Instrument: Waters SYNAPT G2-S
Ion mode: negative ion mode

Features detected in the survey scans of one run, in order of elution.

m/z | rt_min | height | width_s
343.086 | 6.80 | 5.5e2 | 8
247.100 | 6.80 | 4.6e2 | 14
439.161 | 6.80 | 3.8e2 | 5
467.194 | 6.80 | 3.5e2 | 7
391.177 | 6.80 | 3.2e2 | 5
270.172 | 6.82 | 2.7e3 | 6
314.105 | 6.82 | 1.4e3 | 3
599.347 | 6.82 | 1.4e3 | 5
289.022 | 6.82 | 1.2e3 | 9
231.033 | 6.82 | 1.1e3 | 12
377.177 | 6.82 | 1.1e3 | 7
441.214 | 6.82 | 8.1e2 | 11
348.185 | 6.82 | 4.8e2 | 16
493.243 | 6.82 | 4.8e2 | 8
385.223 | 6.82 | 3.9e2 | 9
341.161 | 6.84 | 5.2e3 | 7
328.122 | 6.84 | 3.7e3 | 3
294.111 | 6.84 | 2.2e3 | 6
454.155 | 6.84 | 1.7e3 | 4
162.023 | 6.84 | 1.6e3 | 5
361.141 | 6.84 | 1.2e3 | 11
397.222 | 6.84 | 1.0e3 | 5
296.188 | 6.84 | 9.6e2 | 6
251.096 | 6.84 | 8.8e2 | 12
400.145 | 6.84 | 4.3e2 | 6
526.285 | 6.84 | 4.2e2 | 7
427.200 | 6.84 | 4.1e2 | 15
351.055 | 6.84 | 4.0e2 | 13
291.000 | 6.84 | 3.7e2 | 15
330.138 | 6.86 | 3.4e3 | 5
347.164 | 6.86 | 1.6e3 | 7
439.198 | 6.86 | 1.4e3 | 5
213.149 | 6.86 | 1.3e3 | 4
318.171 | 6.86 | 1.3e3 | 4
281.046 | 6.86 | 1.1e3 | 4
588.215 | 6.86 | 7.0e2 | 25
312.182 | 6.86 | 3.6e2 | 9
427.072 | 6.87 | 3.4e3 | 7
349.166 | 6.87 | 2.9e3 | 16
399.204 | 6.87 | 2.8e3 | 5
